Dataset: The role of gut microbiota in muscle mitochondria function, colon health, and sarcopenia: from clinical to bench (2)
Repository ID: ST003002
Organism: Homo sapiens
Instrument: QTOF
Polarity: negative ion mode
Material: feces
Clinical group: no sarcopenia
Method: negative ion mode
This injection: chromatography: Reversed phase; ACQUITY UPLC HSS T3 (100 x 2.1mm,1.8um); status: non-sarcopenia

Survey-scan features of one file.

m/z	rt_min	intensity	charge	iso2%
447.916	0.11	2.8e2	-	-
605.885	0.13	2.9e2	-	-
299.906	0.15	5.0e2	-	-
197.962	0.17	3.4e2	-	-
103.977	0.21	3.2e2	-	-
628.871	0.23	3.3e2	-	-
447.916	0.31	2.9e2	-	-
155.977	0.34	2.9e2	-	-
605.884	0.36	2.7e2	-	-
103.977	0.38	2.7e2	-	-
628.870	0.42	3.6e2	-	-
155.977	0.50	2.8e2	-	-
379.921	0.56	2.6e2	-	-
428.014	0.68	1.4e3	-	-
219.978	0.68	1.2e3	-	-
331.969	0.68	9.1e2	-	-
399.005	0.68	6.0e2	-	-
130.944	0.68	5.2e2	-	-
329.021	0.68	4.9e2	-	-
385.094	0.69	1.2e3	1	-
583.026	0.69	1.1e3	1	-
567.051	0.69	1.0e3	-	-
146.966	0.69	9.3e2	-	-
649.053	0.69	7.8e2	-	-
568.052	0.69	7.1e2	-	-
254.997	0.69	6.8e2	-	-
291.988	0.69	6.6e2	-	-
159.015	0.69	6.5e2	-	-
303.104	0.69	4.5e2	-	-
303.087	0.69	4.4e2	-	-
368.006	0.70	1.3e3	-	-
61.989	0.70	8.8e2	-	-
665.028	0.70	8.4e2	-	-
383.028	0.70	7.5e2	-	-
450.008	0.70	7.3e2	-	-
681.003	0.70	5.7e2	-	-
301.977	0.70	5.7e2	-	-
207.968	0.70	5.5e2	-	-
337.000	0.70	4.6e2	-	-
593.127	0.70	4.6e2	-	-
747.031	0.70	4.4e2	-	-
230.076	0.70	4.3e2	-	-
609.100	0.70	3.8e2	-	-
244.086	0.70	3.5e2	-	-
384.029	0.70	3.3e2	-	-
223.020	0.70	1.4e3	-	-
369.112	0.70	1.4e3	-	-
687.021	0.70	1.2e3	1	-
383.979	0.70	7.4e2	-	-
671.046	0.70	7.2e2	-	-
529.036	0.70	7.1e2	-	-
465.983	0.70	6.6e2	-	-
451.114	0.70	6.2e2	-	-
402.997	0.70	5.7e2	-	-
456.992	0.70	4.8e2	-	-
318.052	0.70	3.8e2	-	-
419.003	0.70	3.8e2	-	-
113.047	0.70	3.7e2	-	-
763.006	0.70	3.4e2	-	-
227.101	0.71	1.5e3	-	-
478.982	0.71	1.5e3	-	-
305.023	0.71	1.4e3	-	-
620.993	0.71	1.3e3	1	-
98.957	0.71	1.2e3	-	-
134.961	0.71	1.2e3	-	-
276.928	0.71	1.1e3	-	-
396.980	0.71	1.1e3	-	-
180.948	0.71	9.4e2	-	-
545.009	0.71	8.9e2	-	-
298.922	0.71	8.5e2	-	-
702.996	0.71	7.9e2	-	-
358.930	0.71	7.0e2	-	-
194.928	0.71	6.9e2	-	-
336.939	0.71	4.3e2	-	-
322.961	0.72	3.4e2	-	-
317.054	0.73	1.5e3	-	-
258.984	0.73	1.5e3	-	-
347.035	0.73	1.0e3	-	-
118.970	0.73	9.1e2	-	-
260.982	0.73	6.8e2	-	-
214.021	0.73	6.4e2	-	-
340.988	0.73	6.0e2	-	-
119.947	0.74	1.4e3	-	-
180.976	0.74	4.6e2	-	-
358.047	0.74	4.4e2	-	-
328.037	0.74	4.1e2	-	-
298.943	0.75	1.5e3	-	-
227.023	0.75	1.4e3	-	-
156.931	0.75	1.3e3	-	-
108.947	0.75	1.3e3	-	-
189.976	0.75	8.8e2	-	-
108.903	0.75	8.6e2	-	-
154.907	0.75	7.8e2	-	-
243.018	0.75	7.6e2	-	-
277.070	0.75	6.1e2	-	-
955.968	0.75	5.1e2	-	-
245.042	0.75	4.3e2	-	-
121.944	0.75	3.9e2	-	-
379.083	0.75	1.2e3	-	-
139.007	0.75	9.7e2	-	-
322.987	0.75	9.1e2	-	-
132.991	0.75	7.3e2	-	-
194.956	0.75	7.3e2	-	-
278.980	0.75	5.6e2	-	-
124.007	0.75	4.1e2	-	-
403.059	0.76	1.1e3	-	-
501.025	0.76	1.1e3	-	-
334.970	0.76	1.0e3	-	-
244.014	0.76	6.9e2	-	-
186.026	0.76	4.5e2	-	-
336.968	0.76	4.3e2	-	-
173.013	0.77	1.5e3	-	-
168.029	0.77	1.3e3	-	-
456.992	0.77	1.2e3	-	-
374.991	0.77	9.5e2	-	-
509.040	0.77	7.9e2	-	-
184.002	0.77	7.0e2	-	-
262.074	0.77	6.9e2	-	-
159.032	0.77	6.6e2	-	-
310.039	0.77	5.7e2	-	-
356.961	0.77	4.8e2	-	-
220.996	0.77	4.6e2	-	-
326.015	0.77	4.6e2	-	-
360.049	0.77	4.5e2	-	-
383.090	0.77	4.4e2	-	-
246.030	0.77	4.2e2	-	-
266.005	0.77	3.8e2	-	-
132.947	0.77	3.3e2	-	-
171.016	0.77	2.9e2	-	-
620.993	0.78	1.4e3	-	-
312.054	0.78	1.0e3	-	-
170.044	0.78	8.2e2	-	-
236.992	0.78	7.6e2	-	-
194.996	0.78	6.0e2	-	-
369.111	0.78	5.7e2	-	-
244.066	0.78	5.1e2	-	-
314.980	0.78	3.9e2	-	-
305.022	0.79	1.3e3	-	-
223.018	0.79	1.2e3	-	-
227.102	0.79	1.1e3	-	-
560.985	0.79	1.0e3	-	-
187.010	0.79	8.8e2	-	-
255.107	0.79	6.9e2	-	-
288.110	0.79	3.3e2	-	-
284.073	0.80	1.5e3	-	-
272.097	0.80	1.1e3	-	-
346.134	0.80	6.4e2	-	-
340.086	0.80	5.0e2	-	-
131.082	0.80	1.5e3	-	-
233.086	0.80	1.4e3	-	-
244.166	0.80	1.1e3	-	-
196.059	0.80	8.2e2	-	-
198.074	0.80	7.5e2	-	-
223.137	0.80	7.2e2	-	-
280.103	0.80	6.3e2	-	-
149.101	0.80	4.1e2	-	-
220.082	0.81	1.5e3	-	-
130.088	0.81	1.3e3	-	-
142.051	0.81	1.2e3	-	-
104.036	0.81	1.0e3	-	-
253.092	0.81	1.0e3	-	-
241.092	0.81	8.8e2	-	-
83.014	0.81	8.1e2	-	-
152.083	0.81	7.6e2	-	-
154.061	0.81	6.2e2	-	-
181.072	0.81	6.1e2	-	-
317.146	0.81	5.8e2	-	-
225.099	0.81	5.6e2	-	-
327.129	0.81	5.3e2	-	-
55.019	0.81	4.9e2	-	-
442.155	0.81	4.8e2	-	-
304.104	0.81	4.6e2	-	-
95.015	0.81	4.4e2	-	-
168.033	0.82	1.6e3	-	-
173.094	0.82	1.4e3	-	-
158.082	0.82	1.0e3	-	-
341.106	0.82	1.0e3	-	-
360.140	0.82	9.7e2	-	-
171.077	0.82	8.9e2	-	-
131.035	0.82	8.5e2	-	-
217.083	0.82	7.1e2	-	-
121.041	0.82	6.3e2	-	-
219.098	0.82	5.6e2	-	-
84.046	0.82	5.0e2	-	-
127.040	0.82	4.7e2	-	-
189.088	0.82	4.3e2	-	-
305.135	0.82	4.3e2	-	-
318.130	0.82	4.0e2	-	-
343.123	0.82	3.7e2	-	-
199.071	0.82	3.2e2	-	-
295.103	0.82	2.8e2	-	-
68.996	0.83	1.5e3	-	-
172.062	0.83	1.4e3	-	-
244.093	0.83	1.1e3	-	-
201.088	0.83	9.7e2	-	-
185.093	0.83	9.2e2	-	-
251.077	0.83	9.2e2	-	-
215.033	0.83	9.1e2	-	-
296.134	0.83	8.4e2	-	-
158.046	0.83	7.9e2	-	-
274.103	0.83	7.2e2	-	-
284.125	0.83	6.7e2	-	-
200.056	0.83	6.6e2	-	-
145.014	0.83	6.6e2	-	-
99.009	0.83	6.4e2	-	-
190.087	0.83	5.9e2	-	-
279.071	0.83	5.6e2	-	-
94.030	0.83	5.6e2	-	-
503.160	0.83	5.0e2	-	-
242.072	0.83	5.0e2	-	-
382.135	0.83	4.8e2	-	-
230.113	0.83	4.1e2	-	-
230.066	0.83	3.6e2	-	-
164.986	0.83	3.3e2	-	-
175.026	0.84	1.3e3	-	-
177.040	0.84	1.2e3	-	-
133.015	0.84	1.2e3	-	-
471.135	0.84	1.1e3	-	-
130.051	0.84	1.1e3	-	-
191.055	0.84	1.1e3	-	-
93.046	0.84	1.1e3	-	-
117.020	0.84	1.0e3	-	-
105.019	0.84	8.8e2	-	-
143.035	0.84	8.2e2	-	-
228.099	0.84	8.2e2	-	-
186.077	0.84	7.8e2	-	-
231.099	0.84	7.6e2	-	-
440.176	0.84	7.4e2	-	-
260.078	0.84	7.4e2	-	-
437.090	0.84	7.2e2	-	-
526.179	0.84	6.7e2	-	-
223.082	0.84	6.3e2	-	-
399.114	0.84	6.1e2	-	-
317.059	0.84	6.0e2	-	-
214.082	0.84	6.0e2	-	-
419.128	0.84	6.0e2	-	-
256.092	0.84	5.8e2	-	-
281.088	0.84	5.7e2	-	-
217.032	0.84	5.7e2	-	-
418.112	0.84	5.7e2	-	-
288.118	0.84	5.7e2	-	-
308.098	0.84	5.4e2	-	-
207.051	0.84	5.3e2	-	-
485.151	0.84	4.9e2	-	-
275.084	0.84	4.7e2	-	-
347.107	0.84	4.7e2	-	-
174.004	0.84	4.4e2	-	-
126.905	0.84	4.2e2	-	-
165.023	0.84	3.4e2	-	-
449.105	0.84	3.0e2	-	-
290.088	0.85	1.5e3	-	-
128.072	0.85	1.5e3	-	-
377.085	0.85	1.4e3	-	-
80.966	0.85	1.1e3	-	-
173.056	0.85	1.0e3	-	-
237.061	0.85	1.0e3	-	-
221.066	0.85	9.5e2	-	-
137.035	0.85	8.4e2	-	-
133.051	0.85	8.0e2	-	-
215.057	0.85	7.8e2	-	-
129.020	0.85	7.2e2	-	-
292.103	0.85	7.2e2	-	-
379.084	0.85	7.1e2	-	-
263.075	0.85	6.9e2	-	-
305.087	0.85	6.8e2	-	-
521.127	0.85	6.7e2	-	-
244.130	0.85	6.4e2	-	-
321.081	0.85	6.3e2	-	-
459.171	0.85	5.7e2	-	-
331.077	0.85	5.4e2	-	-
353.108	0.85	5.2e2	-	-
222.991	0.85	4.8e2	-	-
303.119	0.85	4.2e2	-	-
57.035	0.85	4.1e2	-	-
249.060	0.85	4.0e2	-	-
300.083	0.85	3.8e2	-	-
545.173	0.85	3.5e2	-	-
302.135	0.85	3.5e2	-	-
227.023	0.85	1.1e3	-	-
287.052	0.85	1.1e3	-	-
160.062	0.85	8.3e2	-	-
233.067	0.85	7.8e2	-	-
187.071	0.85	7.8e2	-	-
462.145	0.85	6.6e2	-	-
437.124	0.85	6.4e2	-	-
597.180	0.85	6.4e2	-	-
201.051	0.85	6.3e2	-	-
349.072	0.85	5.3e2	-	-
287.076	0.85	5.2e2	-	-
283.076	0.85	4.9e2	-	-
955.969	0.85	4.4e2	-	-
399.149	0.85	3.8e2	-	-
329.065	0.85	3.0e2	-	-
148.043	0.86	1.5e3	-	-
111.020	0.86	1.4e3	-	-
279.038	0.86	1.1e3	-	-
406.982	0.86	9.1e2	-	-
260.022	0.86	6.6e2	-	-
144.066	0.86	6.5e2	-	-
404.105	0.86	5.2e2	-	-
236.988	0.86	3.3e2	-	-
180.067	0.87	1.6e3	-	-
151.026	0.87	1.1e3	-	-
258.082	0.87	7.9e2	-	-
228.037	0.88	4.3e2	-	-
322.079	0.88	4.0e2	-	-
274.061	0.88	3.2e2	-	-
384.934	0.88	2.8e2	-	-
283.026	0.89	7.3e2	-	-
290.055	0.89	5.3e2	-	-
425.039	0.89	5.0e2	-	-
403.064	0.89	4.0e2	-	-
321.967	0.90	1.6e3	1	58
486.049	0.90	1.6e3	-	-
487.047	0.90	1.5e3	-	-
488.023	0.90	1.5e3	1	38
304.001	0.90	1.4e3	-	-
179.955	0.90	1.3e3	-	-
192.958	0.90	1.3e3	-	-
334.970	0.90	1.0e3	-	-
627.058	0.90	9.5e2	-	-
504.000	0.90	7.4e2	-	-
302.028	0.90	7.0e2	-	-
303.023	0.90	6.7e2	-	-
331.968	0.90	6.4e2	-	-
181.953	0.90	5.8e2	-	-
399.984	0.90	5.2e2	-	-
585.047	0.90	4.9e2	-	-
158.038	0.90	4.9e2	-	-
305.003	0.90	4.9e2	-	-
441.016	0.90	4.6e2	-	-
305.999	0.90	4.5e2	-	-
194.956	0.90	4.3e2	-	-
428.015	0.90	4.2e2	-	-
276.981	0.90	4.1e2	-	-
152.937	0.90	4.0e2	-	-
254.997	0.90	4.0e2	-	-
350.945	0.90	3.9e2	-	-
132.991	0.90	3.6e2	-	-
364.962	0.90	6.7e2	-	-
243.898	0.90	5.8e2	-	-
313.026	0.90	5.5e2	-	-
377.965	0.90	5.2e2	-	-
171.015	0.90	4.9e2	-	-
337.944	0.90	4.7e2	-	-
247.014	0.90	4.5e2	-	-
207.974	0.90	4.3e2	-	-
208.972	0.90	4.2e2	-	-
208.931	0.90	4.1e2	-	-
220.994	0.90	3.7e2	-	-
336.940	0.90	3.6e2	-	-
291.988	0.91	8.2e2	-	-
130.943	0.91	6.9e2	-	-
267.943	0.91	6.0e2	-	-
121.923	0.91	4.5e2	-	-
222.952	0.91	4.4e2	-	-
178.951	0.92	1.3e3	-	-
165.913	0.92	8.7e2	-	-
406.046	0.92	7.0e2	-	-
225.932	0.92	6.7e2	-	-
244.166	0.92	3.8e2	-	-
143.992	0.92	3.7e2	-	-
409.021	0.93	6.1e2	-	-
245.896	0.93	4.5e2	-	-
119.947	0.93	4.4e2	-	-
221.025	0.93	3.9e2	-	-
264.036	0.93	3.7e2	-	-
232.975	0.93	3.4e2	-	-
122.025	0.94	1.1e3	-	-
78.035	0.94	1.0e3	-	-
194.928	0.94	9.9e2	-	-
147.946	0.94	2.7e2	-	-
146.966	0.95	1.5e3	-	-
144.066	0.95	3.4e2	-	-
115.004	0.96	6.2e2	-	-
184.886	0.96	4.1e2	-	-
201.889	0.96	3.9e2	-	-
393.893	0.96	3.1e2	-	-
203.887	0.96	2.6e2	-	-
209.948	0.97	9.5e2	-	-
221.848	0.97	7.3e2	-	-
132.067	0.97	4.3e2	-	-
197.807	0.98	5.8e2	-	-
267.073	0.98	4.7e2	-	-
85.030	0.98	3.8e2	-	-
174.042	0.98	3.7e2	-	-
117.020	0.98	3.0e2	-	-
122.894	0.99	5.2e2	-	-
175.072	0.99	4.0e2	-	-
97.961	0.99	3.5e2	-	-
181.072	0.99	2.6e2	-	-
245.113	1.00	8.1e2	-	-
139.051	1.00	1.4e3	-	-
95.062	1.00	6.0e2	-	-
225.100	1.00	4.8e2	-	-
147.030	1.00	3.9e2	-	-
263.097	1.01	8.7e2	-	-
214.018	1.01	7.6e2	-	-
103.977	1.01	4.3e2	-	-
269.913	1.01	4.2e2	-	-
